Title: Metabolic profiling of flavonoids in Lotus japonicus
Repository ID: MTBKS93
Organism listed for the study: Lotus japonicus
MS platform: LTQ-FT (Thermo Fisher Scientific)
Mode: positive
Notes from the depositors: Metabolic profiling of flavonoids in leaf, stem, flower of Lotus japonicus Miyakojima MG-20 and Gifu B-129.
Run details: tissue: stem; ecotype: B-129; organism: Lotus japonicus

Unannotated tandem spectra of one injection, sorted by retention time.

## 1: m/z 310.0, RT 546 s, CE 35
mz[174.9] = 67
mz[176.9] = 100
mz[201.8] = 121
mz[203.9] = 195
mz[208.0] = 69
mz[209.0] = 97
mz[210.0] = 53
mz[210.9] = 46
mz[243.9] = 339
mz[244.9] = 230
mz[246.0] = 694
mz[247.0] = 170
mz[266.8] = 80
mz[267.8] = 560
mz[268.9] = 130
mz[280.9] = 148
mz[281.9] = 999
mz[282.9] = 162

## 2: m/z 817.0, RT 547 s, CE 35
mz[242.0] = 153
mz[341.9] = 57
mz[343.8] = 97
mz[344.0] = 59
mz[345.9] = 124
mz[347.7] = 82
mz[348.0] = 83
mz[437.9] = 407
mz[438.9] = 95
mz[439.9] = 999
mz[440.9] = 166
mz[441.8] = 358
mz[442.9] = 59
mz[443.7] = 57
mz[457.6] = 58
mz[531.9] = 77
mz[533.9] = 129
mz[535.8] = 87

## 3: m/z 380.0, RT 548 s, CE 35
mz[202.0] = 64
mz[219.0] = 550
mz[309.9] = 102
mz[311.0] = 390
mz[311.9] = 999
mz[312.9] = 124
mz[335.2] = 31
mz[337.0] = 93
mz[363.0] = 47

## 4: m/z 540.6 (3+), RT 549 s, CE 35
mz[491.2] = 192
mz[491.5] = 120
mz[491.8] = 60
mz[497.6] = 36
mz[497.9] = 31
mz[498.1] = 46
mz[509.5] = 95
mz[509.8] = 86
mz[525.3] = 44
mz[525.7] = 120
mz[526.1] = 40
mz[582.7] = 44
mz[679.7] = 31
mz[680.0] = 46
mz[736.3] = 999
mz[736.8] = 871
mz[737.2] = 287
mz[737.8] = 88

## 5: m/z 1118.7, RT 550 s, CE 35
mz[849.3] = 128
mz[876.5] = 119
mz[990.1] = 109
mz[1002.4] = 146
mz[1019.7] = 123
mz[1022.0] = 158
mz[1033.1] = 196
mz[1052.8] = 103
mz[1053.1] = 135
mz[1062.7] = 184
mz[1065.8] = 292
mz[1081.0] = 188
mz[1083.2] = 125
mz[1098.8] = 141
mz[1099.1] = 191
mz[1101.0] = 134
mz[1101.4] = 999
mz[1101.9] = 162

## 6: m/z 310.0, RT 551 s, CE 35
mz[176.9] = 96
mz[201.9] = 149
mz[202.9] = 63
mz[203.9] = 213
mz[208.0] = 67
mz[209.0] = 101
mz[210.0] = 76
mz[211.0] = 68
mz[244.0] = 386
mz[245.0] = 216
mz[246.0] = 710
mz[246.9] = 237
mz[266.8] = 72
mz[267.8] = 668
mz[268.8] = 122
mz[281.0] = 115
mz[281.9] = 999
mz[282.9] = 160

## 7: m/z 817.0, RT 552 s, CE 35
mz[241.9] = 116
mz[343.6] = 56
mz[343.9] = 91
mz[345.0] = 64
mz[345.9] = 210
mz[437.9] = 466
mz[439.8] = 999
mz[440.9] = 168
mz[441.9] = 369
mz[443.8] = 102
mz[456.2] = 58
mz[531.7] = 72
mz[533.7] = 130
mz[534.0] = 103
mz[619.1] = 90
mz[736.4] = 62
mz[786.4] = 65
mz[786.8] = 73

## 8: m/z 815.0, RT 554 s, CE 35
mz[242.0] = 85
mz[343.8] = 156
mz[345.9] = 280
mz[347.9] = 74
mz[437.9] = 736
mz[438.7] = 138
mz[439.0] = 149
mz[439.8] = 999
mz[440.9] = 117
mz[441.7] = 202
mz[442.0] = 154
mz[457.3] = 49
mz[531.9] = 127
mz[533.8] = 130
mz[534.1] = 100
mz[609.2] = 58
mz[618.9] = 55
mz[711.5] = 50

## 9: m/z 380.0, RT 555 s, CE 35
mz[202.0] = 57
mz[219.0] = 484
mz[309.9] = 128
mz[310.9] = 422
mz[311.9] = 999
mz[312.9] = 98
mz[337.0] = 118
mz[363.0] = 35

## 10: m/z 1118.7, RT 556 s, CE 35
mz[815.6] = 48
mz[853.3] = 129
mz[859.3] = 60
mz[879.5] = 82
mz[967.7] = 54
mz[996.7] = 55
mz[1008.6] = 79
mz[1014.2] = 66
mz[1015.3] = 66
mz[1018.9] = 63
mz[1020.3] = 68
mz[1057.3] = 53
mz[1064.5] = 70
mz[1066.3] = 120
mz[1067.1] = 91
mz[1068.1] = 136
mz[1076.9] = 54
mz[1101.4] = 999

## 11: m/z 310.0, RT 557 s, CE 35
mz[174.9] = 69
mz[176.9] = 98
mz[201.9] = 170
mz[203.9] = 214
mz[207.9] = 77
mz[208.9] = 65
mz[210.1] = 54
mz[244.0] = 350
mz[245.0] = 220
mz[246.0] = 751
mz[247.0] = 158
mz[267.0] = 60
mz[267.9] = 582
mz[268.9] = 106
mz[280.9] = 98
mz[281.9] = 999
mz[282.9] = 102
mz[291.0] = 70

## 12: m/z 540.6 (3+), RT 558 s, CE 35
mz[434.7] = 39
mz[489.1] = 43
mz[491.1] = 107
mz[491.5] = 89
mz[492.2] = 35
mz[497.6] = 103
mz[509.7] = 94
mz[510.3] = 41
mz[525.3] = 55
mz[525.8] = 40
mz[582.6] = 35
mz[583.6] = 39
mz[626.3] = 38
mz[679.7] = 41
mz[680.4] = 50
mz[736.3] = 999
mz[736.7] = 822
mz[737.2] = 298

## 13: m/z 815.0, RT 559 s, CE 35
mz[241.9] = 95
mz[343.9] = 159
mz[345.9] = 208
mz[437.9] = 829
mz[438.9] = 145
mz[439.8] = 999
mz[440.8] = 75
mz[441.8] = 208
mz[455.5] = 100
mz[458.8] = 74
mz[532.0] = 94
mz[533.8] = 70
mz[534.0] = 88
mz[609.1] = 98
mz[610.4] = 60
mz[617.1] = 62
mz[618.9] = 77
mz[710.7] = 61

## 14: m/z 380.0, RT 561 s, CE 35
mz[202.0] = 87
mz[219.0] = 523
mz[309.9] = 145
mz[310.9] = 436
mz[311.9] = 999
mz[312.7] = 81
mz[312.9] = 79
mz[337.0] = 126
mz[362.8] = 32

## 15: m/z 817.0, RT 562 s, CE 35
mz[241.8] = 75
mz[242.0] = 70
mz[243.9] = 91
mz[343.8] = 110
mz[344.0] = 89
mz[345.8] = 243
mz[346.0] = 189
mz[347.8] = 114
mz[437.9] = 408
mz[438.9] = 148
mz[439.1] = 102
mz[439.9] = 999
mz[440.9] = 163
mz[441.9] = 494
mz[533.8] = 177
mz[534.1] = 123
mz[535.9] = 109
mz[619.0] = 88

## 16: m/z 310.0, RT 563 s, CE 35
mz[176.9] = 127
mz[179.9] = 73
mz[201.9] = 190
mz[203.9] = 278
mz[209.0] = 123
mz[211.0] = 95
mz[244.0] = 392
mz[245.0] = 284
mz[245.9] = 872
mz[246.8] = 165
mz[247.0] = 180
mz[266.9] = 128
mz[267.8] = 883
mz[268.8] = 137
mz[280.9] = 149
mz[281.9] = 999
mz[282.8] = 118
mz[283.1] = 92

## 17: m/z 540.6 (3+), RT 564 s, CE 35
mz[491.2] = 153
mz[491.5] = 88
mz[491.7] = 61
mz[492.1] = 39
mz[497.6] = 36
mz[498.2] = 35
mz[509.5] = 121
mz[510.1] = 38
mz[525.3] = 52
mz[526.0] = 59
mz[582.7] = 53
mz[626.3] = 40
mz[679.7] = 58
mz[680.2] = 51
mz[736.3] = 999
mz[736.7] = 868
mz[737.3] = 338
mz[737.7] = 84

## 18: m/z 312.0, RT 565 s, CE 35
mz[176.9] = 105
mz[203.9] = 274
mz[205.9] = 113
mz[209.9] = 106
mz[211.0] = 148
mz[245.0] = 156
mz[246.0] = 741
mz[246.9] = 414
mz[247.9] = 317
mz[249.0] = 124
mz[268.8] = 185
mz[269.8] = 728
mz[270.8] = 131
mz[283.0] = 400
mz[283.9] = 999
mz[285.0] = 143
mz[294.6] = 111
mz[294.9] = 115

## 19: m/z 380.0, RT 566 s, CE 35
mz[202.0] = 57
mz[218.9] = 475
mz[309.9] = 107
mz[310.9] = 433
mz[311.9] = 999
mz[312.9] = 134
mz[336.9] = 91

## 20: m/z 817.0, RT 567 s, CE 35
mz[241.9] = 89
mz[343.9] = 98
mz[345.6] = 95
mz[345.8] = 166
mz[347.9] = 75
mz[437.8] = 498
mz[438.8] = 200
mz[439.8] = 999
mz[440.8] = 236
mz[441.7] = 396
mz[441.9] = 460
mz[455.5] = 81
mz[457.6] = 122
mz[531.9] = 141
mz[533.9] = 187
mz[535.8] = 73
mz[618.8] = 78
mz[619.3] = 68

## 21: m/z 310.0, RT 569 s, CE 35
mz[176.9] = 75
mz[201.9] = 132
mz[202.9] = 59
mz[203.9] = 256
mz[208.0] = 59
mz[209.0] = 100
mz[211.2] = 54
mz[243.9] = 380
mz[245.0] = 226
mz[246.0] = 712
mz[247.0] = 189
mz[266.9] = 61
mz[267.9] = 673
mz[268.9] = 89
mz[281.0] = 128
mz[281.9] = 999
mz[283.0] = 123
mz[290.9] = 64

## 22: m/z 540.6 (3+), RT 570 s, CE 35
mz[404.6] = 33
mz[491.4] = 189
mz[497.7] = 52
mz[509.7] = 151
mz[525.6] = 108
mz[679.8] = 57
mz[680.2] = 35
mz[736.3] = 999
mz[736.7] = 794
mz[737.3] = 320

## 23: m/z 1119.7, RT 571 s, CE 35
mz[486.0] = 88
mz[666.5] = 91
mz[811.7] = 117
mz[985.9] = 149
mz[991.4] = 112
mz[998.4] = 96
mz[1007.9] = 140
mz[1010.6] = 135
mz[1015.7] = 168
mz[1066.6] = 147
mz[1068.4] = 119
mz[1071.7] = 89
mz[1073.6] = 123
mz[1092.7] = 88
mz[1101.2] = 868
mz[1101.4] = 999
mz[1101.8] = 286
mz[1102.4] = 563

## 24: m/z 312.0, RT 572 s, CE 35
mz[133.0] = 94
mz[176.9] = 113
mz[203.9] = 271
mz[206.0] = 146
mz[211.0] = 107
mz[244.9] = 164
mz[246.0] = 833
mz[246.9] = 416
mz[248.0] = 410
mz[249.0] = 94
mz[264.9] = 110
mz[268.8] = 177
mz[269.9] = 718
mz[270.9] = 117
mz[282.9] = 475
mz[283.9] = 999
mz[284.9] = 137
mz[294.9] = 166

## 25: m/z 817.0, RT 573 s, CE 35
mz[242.0] = 57
mz[243.9] = 53
mz[343.8] = 76
mz[344.0] = 57
mz[345.8] = 201
mz[347.9] = 78
mz[437.9] = 379
mz[439.0] = 57
mz[439.9] = 999
mz[440.9] = 149
mz[441.8] = 404
mz[442.9] = 72
mz[457.3] = 78
mz[459.2] = 49
mz[531.7] = 53
mz[531.9] = 51
mz[533.8] = 120
mz[535.8] = 66

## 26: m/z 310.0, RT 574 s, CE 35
mz[176.9] = 96
mz[201.8] = 124
mz[203.9] = 257
mz[207.9] = 65
mz[209.0] = 98
mz[210.0] = 49
mz[211.0] = 52
mz[244.0] = 333
mz[244.9] = 217
mz[245.9] = 660
mz[247.0] = 167
mz[266.8] = 86
mz[267.8] = 679
mz[268.8] = 100
mz[280.9] = 125
mz[281.9] = 999
mz[282.9] = 128
mz[291.0] = 57

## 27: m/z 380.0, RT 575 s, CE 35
mz[202.0] = 64
mz[219.0] = 565
mz[309.9] = 105
mz[310.9] = 373
mz[311.9] = 999
mz[312.8] = 133
mz[337.0] = 48

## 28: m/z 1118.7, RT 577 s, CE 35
mz[412.1] = 173
mz[856.6] = 90
mz[938.6] = 135
mz[958.0] = 123
mz[1007.9] = 152
mz[1014.8] = 90
mz[1019.4] = 144
mz[1039.6] = 257
mz[1043.1] = 119
mz[1043.4] = 166
mz[1053.6] = 181
mz[1054.0] = 189
mz[1063.9] = 348
mz[1064.9] = 120
mz[1071.5] = 92
mz[1082.2] = 249
mz[1101.1] = 843
mz[1101.4] = 999

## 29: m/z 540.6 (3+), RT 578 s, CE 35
mz[491.2] = 172
mz[491.6] = 109
mz[491.8] = 89
mz[497.5] = 46
mz[497.7] = 57
mz[498.3] = 49
mz[509.5] = 111
mz[509.8] = 127
mz[521.8] = 43
mz[525.4] = 102
mz[525.8] = 71
mz[526.2] = 40
mz[679.7] = 51
mz[680.3] = 41
mz[736.3] = 999
mz[736.8] = 860
mz[737.2] = 414
mz[737.7] = 111

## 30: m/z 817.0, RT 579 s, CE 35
mz[241.9] = 127
mz[343.8] = 124
mz[345.8] = 134
mz[347.0] = 84
mz[347.9] = 121
mz[437.8] = 332
mz[438.8] = 75
mz[439.8] = 999
mz[440.9] = 260
mz[441.9] = 515
mz[443.0] = 66
mz[443.9] = 60
mz[533.9] = 238
mz[617.1] = 69
mz[619.0] = 112
mz[621.0] = 61
mz[777.6] = 61
mz[786.4] = 68
